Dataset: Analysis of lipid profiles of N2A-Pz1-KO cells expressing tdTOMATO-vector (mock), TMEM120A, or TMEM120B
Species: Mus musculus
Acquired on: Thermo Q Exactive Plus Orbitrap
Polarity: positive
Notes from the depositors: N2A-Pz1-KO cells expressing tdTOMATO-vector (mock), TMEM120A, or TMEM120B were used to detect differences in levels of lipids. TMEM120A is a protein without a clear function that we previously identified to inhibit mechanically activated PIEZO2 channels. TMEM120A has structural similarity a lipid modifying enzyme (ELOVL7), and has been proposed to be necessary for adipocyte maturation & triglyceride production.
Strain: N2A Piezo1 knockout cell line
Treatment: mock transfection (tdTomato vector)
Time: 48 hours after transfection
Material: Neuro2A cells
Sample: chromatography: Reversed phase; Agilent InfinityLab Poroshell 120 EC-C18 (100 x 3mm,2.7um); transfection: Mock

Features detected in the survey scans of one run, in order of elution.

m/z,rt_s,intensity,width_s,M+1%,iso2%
600.5814,941,9.9e4,9,-,-
888.7767,941,9.5e4,13,-,-
942.7878,941,8.7e4,19,-,-
712.6805,941,2.3e5,11,-,-
854.7433,941,2.3e5,9,51,18
826.6694,942,1.5e5,11,55,-
868.7182,942,1.4e5,12,74,-
738.6961,942,1.1e5,13,-,-
624.5918,942,4.9e5,10,43,-
520.5083,942,3.5e5,11,36,-
884.7388,942,2.1e5,10,22,-
963.7263,942,1.6e5,10,64,22
830.6558,942,1.2e5,11,-,-
753.6790,942,1.1e5,12,-,-
914.7928,942,1.1e5,14,-,-
980.7537,943,7.0e5,10,68,24
968.8030,943,7.8e4,13,-,-
880.7589,943,3.0e5,10,60,-
536.5395,943,1.8e5,11,28,-
907.7770,943,7.7e4,12,-,-
752.6754,944,1.9e5,13,-,-
510.5240,944,9.0e4,13,-,-
985.7089,944,9.0e4,9,-,-
836.6537,944,1.1e5,17,58,-
760.7533,944,7.8e4,12,-,-
542.5502,945,1.8e5,9,-,-
828.7640,945,1.5e5,17,61,-
580.5657,945,1.3e5,12,-,-
762.5861,945,1.0e5,11,-,-
906.7745,945,9.0e4,12,-,-
790.6907,946,1.2e5,13,-,-
738.6174,946,1.2e5,10,64,-
854.7791,946,1.1e5,15,-,-
897.8295,946,8.6e4,11,-,-
812.7319,946,4.2e5,11,53,-
810.7537,946,9.0e4,12,-,-
931.7908,947,1.7e5,17,39,-
896.8260,947,1.4e5,12,-,-
905.8138,947,7.7e4,14,-,-
838.7482,948,3.7e5,11,56,18
778.6908,948,2.2e5,11,-,-
754.7278,948,9.5e4,11,-,-
692.6623,948,8.7e4,12,-,-
1005.8044,948,8.5e4,21,-,-
732.6546,948,1.5e5,10,-,-
979.7884,948,9.9e4,16,-,-
824.7690,948,9.7e4,16,-,-
640.6217,949,9.5e4,10,-,-
779.6942,949,1.1e5,11,-,-
922.8422,949,1.0e5,11,58,-
667.6590,950,4.8e5,11,45,-
691.6589,950,2.0e5,10,-,-
524.5396,950,1.9e5,10,40,-
568.5655,950,1.5e5,12,-,-
409.2367,950,1.0e5,163,-,-
870.7382,950,3.0e5,15,64,23
731.6514,950,3.0e5,10,-,-
978.7850,950,1.4e5,19,-,-
1004.8010,950,1.4e5,22,-,-
745.6305,950,9.2e4,10,-,-
794.7230,950,8.4e4,7,-,-
767.6942,951,7.0e5,11,21,-
736.6593,951,1.6e5,9,51,-
836.7688,951,9.3e4,12,61,-
750.6750,951,1.2e5,10,56,-
507.5131,951,1.2e5,11,-,-
555.5105,951,8.2e4,11,-,-
693.6754,952,9.9e4,12,58,-
686.6921,952,8.5e4,10,-,-
692.5967,952,6.9e5,10,49,10
649.6482,952,1.7e5,11,38,-
1009.8376,952,1.5e5,18,-,-
850.7848,952,1.0e5,20,-,-
684.6855,953,6.9e5,10,-,-
778.7271,953,2.0e5,12,49,-
533.5287,953,1.8e5,11,39,-
757.6670,953,1.7e5,11,53,-
776.6907,954,8.4e4,10,63,-
864.7640,954,7.6e4,13,59,-
710.7011,954,3.1e5,12,54,-
798.6764,954,1.8e5,9,-,-
804.7064,954,1.3e5,11,-,-
1055.5879,954,8.6e4,10,-,-
685.6889,955,3.3e5,11,-,-
584.5969,955,4.6e5,10,-,-
1008.8344,955,2.3e5,19,-,-
762.6751,955,9.0e4,11,-,-
797.6617,955,8.3e4,11,-,-
754.6912,956,3.2e5,12,53,-
585.6004,957,2.1e5,10,24,-
626.6073,957,4.3e5,11,42,-
565.5547,958,3.7e5,10,40,10
576.5708,958,1.6e5,12,-,-
780.7065,958,6.2e5,11,52,11
587.5364,958,5.0e5,11,-,-
858.8021,958,7.4e4,10,-,-
610.6129,959,2.8e5,10,46,-
908.7905,959,1.0e5,10,74,-
896.7898,959,2.9e5,13,61,22
654.6387,959,1.5e5,12,48,-
584.5877,960,3.9e5,10,-,-
588.5399,960,2.3e5,10,23,-
883.8141,960,1.9e5,10,-,-
538.5553,960,1.2e5,13,-,-
652.6229,960,9.5e4,10,-,-
942.8238,960,7.5e4,15,51,-
631.5628,960,8.0e4,11,49,-
613.5514,960,7.6e4,9,60,-
818.7220,961,4.3e5,12,54,-
856.7952,961,3.3e5,12,59,-
564.5707,961,2.0e5,12,40,-
650.7164,961,8.0e4,13,-,-
609.6002,961,4.1e5,10,-,-
887.7660,961,7.9e4,11,-,-
1006.8167,962,1.0e5,21,-,-
882.8107,962,3.3e5,12,-,-
1033.8359,962,9.7e4,22,-,-
924.8574,963,8.7e4,10,-,-
908.8262,963,1.2e5,26,61,-
770.7132,964,3.9e5,11,19,-
840.7641,964,3.0e5,11,66,17
868.7381,964,8.9e4,11,55,-
570.5813,965,6.8e5,11,40,-
773.6619,965,2.9e5,9,-,-
838.7847,965,2.1e5,11,53,-
680.5967,965,1.2e5,12,-,-
896.7115,965,9.2e4,11,76,-
852.8006,965,2.2e5,12,56,18
867.7831,965,1.4e5,10,-,-
695.6902,965,1.3e5,11,-,-
894.7533,965,1.1e5,21,-,-
806.7221,966,5.0e5,12,55,-
885.6720,966,2.5e5,10,-,-
553.5551,966,8.6e4,10,-,-
759.6833,966,8.0e4,13,-,-
754.7277,966,3.5e5,11,53,15
899.7727,966,2.4e5,14,33,-
863.6901,966,1.8e5,9,61,22
908.7479,966,1.7e5,10,-,-
774.6647,966,1.3e5,11,31,-
951.8008,966,1.1e5,13,-,-
823.7570,967,1.6e5,9,-,-
1032.8324,967,1.3e5,23,-,-
596.5969,968,2.5e5,13,42,-
886.6753,968,1.6e5,10,-,-
1036.8656,968,1.3e5,19,72,-
762.6031,968,1.1e5,11,51,-
964.8105,968,8.9e4,10,-,-
895.7566,968,8.0e4,21,-,-
575.5368,968,7.5e4,11,-,-
780.7430,968,6.2e5,11,56,14
688.5866,968,5.2e5,12,45,-
864.8004,968,2.5e5,11,59,-
800.6809,968,2.4e5,11,33,-
866.7798,968,2.3e5,11,-,-
950.7979,968,1.8e5,15,-,-
879.8196,968,1.5e5,14,-,-
909.7511,968,1.3e5,11,-,-
785.6985,968,9.6e4,11,-,-
898.7696,969,4.5e5,13,-,-
722.6437,969,2.3e5,10,-,-
668.6537,969,1.1e5,11,55,-
1056.9022,969,7.4e4,12,38,-
764.6907,969,4.0e5,11,58,-
844.7376,969,1.8e5,15,67,-
699.5676,969,1.6e5,10,55,-
799.6775,970,4.1e5,11,-,-
778.7064,970,3.5e5,11,59,-
552.5710,970,2.5e5,10,38,-
924.7852,970,2.5e5,13,63,-
806.7584,970,2.2e5,12,-,-
796.7278,970,6.0e5,10,18,-
896.7693,970,4.0e5,17,62,-
723.6471,970,1.3e5,10,-,-
1055.8990,970,1.0e5,12,-,-
878.8162,971,2.4e5,14,-,-
832.7376,971,2.0e5,12,-,-
807.7618,971,1.3e5,12,-,-
561.5601,971,9.2e4,9,-,-
712.7170,972,1.7e5,11,64,-
535.5445,972,1.2e5,11,-,-
904.8316,973,1.4e5,16,60,-
871.7570,973,1.2e5,13,-,-
782.7224,973,7.0e5,12,55,17
738.6023,973,4.5e5,11,50,15
578.5866,973,4.1e5,10,48,-
726.6961,974,3.5e5,10,47,-
856.7589,974,2.6e5,14,63,22
409.3823,974,2.5e5,10,38,-
926.8285,974,1.4e5,10,-,-
708.6643,974,1.3e5,15,-,-
825.6931,974,2.5e5,12,60,-
890.8159,974,1.5e5,12,63,-
604.6022,974,1.0e5,11,48,-
890.7850,974,8.3e4,10,-,-
870.7540,975,2.0e5,12,-,-
714.6022,975,4.1e5,11,50,11
682.6489,975,1.7e5,17,-,-
882.7744,975,1.0e5,15,63,-
709.6681,975,9.2e4,11,-,-
884.8265,976,5.3e5,11,60,-
851.7087,976,1.1e5,11,-,-
924.8213,976,6.9e5,14,68,-
889.7821,976,1.1e5,11,-,-
311.3303,976,8.7e4,9,-,-
612.6282,977,6.9e5,9,47,11
752.7118,977,3.1e5,11,54,-
702.6022,977,1.5e5,12,48,-
886.8335,977,1.1e5,11,-,-
682.6700,977,1.1e5,11,46,-
813.6950,977,8.5e4,9,73,-
847.7567,978,5.9e5,13,-,-
910.8421,978,4.4e5,12,70,23
615.5676,978,3.4e5,9,43,11
593.5859,978,1.8e5,10,-,-
915.7974,978,1.0e5,10,57,-
1156.1157,978,8.3e4,6,67,36
638.6438,978,1.8e5,9,46,-
683.6523,978,8.9e4,16,-,-
768.6644,979,7.0e5,10,59,-
937.8609,979,8.5e4,9,-,-
594.5894,979,7.6e4,9,-,-
936.8216,979,7.6e4,14,-,-
612.6186,980,2.4e5,9,-,-
872.7688,981,4.9e5,17,59,-
1013.8690,981,1.5e5,21,-,-
708.6280,981,1.5e5,13,49,-
770.6710,981,1.2e5,10,-,-
566.5865,981,1.1e5,13,-,-
936.8576,982,1.3e5,12,-,-
592.6018,983,1.3e5,12,-,-
778.7273,983,1.2e5,11,-,-
874.7805,983,9.4e4,12,-,-
801.6934,984,3.9e5,12,51,13
926.8000,984,2.9e5,14,-,-
868.7952,984,1.4e5,11,55,-
837.7628,984,8.7e4,7,-,-
866.8158,984,3.3e5,11,65,21
1039.8843,984,1.7e5,19,-,-
894.8116,984,1.1e5,10,56,-
860.7686,985,2.2e5,16,-,-
843.8124,985,1.9e5,11,-,-
813.7300,985,1.2e5,11,66,-
912.8842,985,1.1e5,9,-,-
385.3458,985,2.6e5,12,33,-
922.7843,985,2.2e5,12,61,-
570.5465,985,1.4e5,11,44,-
856.8217,985,1.1e5,11,-,-
892.8313,986,4.7e5,12,-,-
828.7124,986,3.6e5,12,-,-
1038.8811,986,2.5e5,22,-,-
539.4453,986,8.8e4,9,55,-
886.7828,986,7.9e4,8,-,-
880.8315,986,3.3e5,12,68,18
927.8032,986,1.7e5,15,-,-
952.8162,986,1.6e5,13,68,-
871.8441,986,1.1e5,10,66,-
898.8687,986,1.1e5,9,-,-
523.4715,986,8.8e4,12,-,-
1040.8877,986,8.2e4,17,-,-
827.7843,986,7.6e4,11,-,-
850.7270,986,7.6e4,12,58,-
906.8470,987,4.8e5,12,67,-
598.6124,987,4.5e5,13,39,-
851.7853,987,2.7e5,12,-,-
885.8593,987,1.8e5,10,63,24
861.7719,987,1.4e5,13,-,-
810.7807,987,1.4e5,9,-,-
844.8157,987,9.8e4,12,31,-
870.8231,987,9.8e4,10,51,-
859.8077,987,9.2e4,9,60,-
557.4558,987,8.6e4,11,-,-
696.6852,987,7.8e4,8,66,-
893.8347,987,3.0e5,11,-,-
367.3353,987,2.2e5,14,-,-
833.7457,988,1.4e5,12,-,-
948.8000,988,1.1e5,11,62,-
721.5731,988,1.2e5,13,-,-
827.7089,989,6.1e5,13,-,-
834.7880,989,3.4e5,12,60,-
722.6560,989,2.0e5,13,-,-
793.7402,989,1.6e5,15,58,-
898.7849,989,5.0e5,17,64,-
751.6928,989,3.1e5,16,53,16
722.6434,990,6.4e5,11,43,-
728.6169,990,3.2e5,15,51,13
854.7272,990,3.0e5,13,44,-
932.8627,990,2.9e5,13,64,26
744.6490,990,1.2e5,16,59,-
918.8469,991,3.2e5,12,65,-
792.7217,991,1.1e5,10,39,-
884.7897,991,4.9e5,15,-,-
783.7626,992,9.9e4,8,-,-
811.7570,992,4.4e5,12,31,-
853.7238,993,5.4e5,13,-,-
885.7931,993,2.9e5,15,23,-
759.6824,993,2.3e5,11,48,-
606.6176,993,2.2e5,12,49,-
854.7575,993,1.2e5,10,53,-
958.8105,993,9.7e4,14,-,-
924.8002,993,2.5e5,16,-,-
824.8046,993,1.8e5,10,56,-
580.6019,993,1.3e5,13,45,-
952.8523,994,6.0e5,15,60,-
838.8207,994,1.6e5,10,58,22
917.8129,994,9.4e4,11,54,-
912.8575,994,3.8e5,11,56,20
630.6174,994,2.0e5,12,48,-
910.8054,995,2.0e5,15,68,-
925.8033,995,1.7e5,16,-,-
737.7005,995,1.4e5,11,-,-
958.8782,995,8.8e4,17,-,-
509.4923,996,2.8e5,12,39,-
879.7396,996,2.1e5,13,66,-
864.8362,996,1.3e5,13,71,-
944.8622,996,9.9e4,15,73,-
939.8765,997,1.5e5,13,36,-
954.8597,997,1.4e5,12,-,-
763.7161,997,1.0e5,9,51,-
738.7039,997,7.5e4,10,-,-
535.5078,997,1.1e5,11,-,-
785.6981,998,2.2e5,10,61,22
830.7599,998,8.1e4,7,52,-
938.8731,998,2.6e5,11,-,-
850.8190,998,1.4e5,10,62,-
841.7242,998,1.1e5,11,55,-
905.7555,998,9.5e4,13,-,-
782.7489,999,2.2e5,11,-,-
594.6177,999,9.0e4,15,-,-
856.7735,999,1.2e5,12,-,-
595.6015,1000,5.1e5,10,42,-
867.7398,1000,7.9e4,11,-,-
639.6470,1000,8.4e4,8,-,-
806.7585,1001,6.8e5,12,54,-
640.6594,1001,3.1e5,9,43,-
857.7772,1001,7.8e4,11,-,-
638.6435,1002,1.7e5,10,-,-
954.8313,1002,1.5e5,15,61,-
811.7143,1002,9.3e4,11,67,-
895.8502,1003,2.3e5,10,-,-
854.8018,1003,8.7e4,11,-,-
908.8629,1004,3.5e5,11,59,-
888.7999,1004,2.4e5,14,-,-
693.5569,1004,1.2e5,9,55,-
768.7428,1004,1.0e5,12,59,-
829.7246,1004,5.9e5,11,58,19
827.7789,1005,2.5e5,11,27,-
889.8033,1005,1.6e5,13,-,-
841.7610,1005,1.0e5,12,66,-
896.8533,1005,7.8e4,10,-,-
836.8035,1006,6.4e5,26,66,-
879.8154,1006,4.9e5,13,-,-
894.8470,1006,3.6e5,11,-,-
794.7585,1006,1.5e5,12,-,-
950.8160,1006,1.3e5,17,-,-
504.3524,1006,7.5e4,34,-,-
910.8691,1006,7.8e4,10,-,-
951.8192,1007,8.7e4,18,-,-
795.7624,1007,8.1e4,13,36,-
920.8626,1008,6.1e5,11,62,25
934.8785,1008,5.2e5,11,67,22
862.8206,1008,2.9e5,24,63,-
832.7744,1008,1.9e5,17,61,-
577.5184,1008,8.5e4,13,-,-
905.8347,1009,3.9e5,12,-,-
533.8838,1009,2.7e5,455,-,-
638.5861,1009,1.4e5,15,49,-
946.8784,1011,4.7e5,11,72,26
960.8941,1011,3.9e5,12,68,-
926.8158,1011,3.1e5,15,73,-
434.3107,1011,1.0e5,382,-,-
836.7270,1011,8.3e4,11,-,-
670.5606,1011,7.6e4,10,-,-
931.8505,1012,1.8e5,11,-,-
972.8938,1013,1.4e5,12,69,-
669.5571,1013,1.4e5,10,-,-
962.9009,1013,9.7e4,11,-,-
912.8209,1013,4.0e5,16,61,-
907.7710,1013,3.8e5,13,-,-
719.5725,1013,2.1e5,10,-,-
952.8312,1013,1.5e5,12,63,-
630.6174,1013,1.3e5,10,-,-
632.6333,1013,1.3e5,11,-,-
742.6486,1013,1.2e5,10,55,-
882.7893,1014,3.1e5,11,60,-
940.8887,1014,1.4e5,10,-,-
986.9098,1014,1.3e5,15,74,23
820.7736,1014,8.4e4,13,76,-
837.7308,1014,7.6e4,10,-,-
838.7847,1014,5.0e5,13,64,16
811.7886,1014,2.1e5,13,-,-
980.8836,1014,2.0e5,13,59,-
866.8524,1015,4.9e5,11,59,-
766.7354,1015,2.3e5,11,31,-
720.5758,1015,1.1e5,10,-,-
908.7744,1015,2.3e5,14,-,-
608.6333,1015,9.2e4,10,47,-
938.8366,1016,1.3e5,16,-,-
523.4715,1016,1.1e5,10,-,-
941.8916,1016,8.1e4,11,-,-
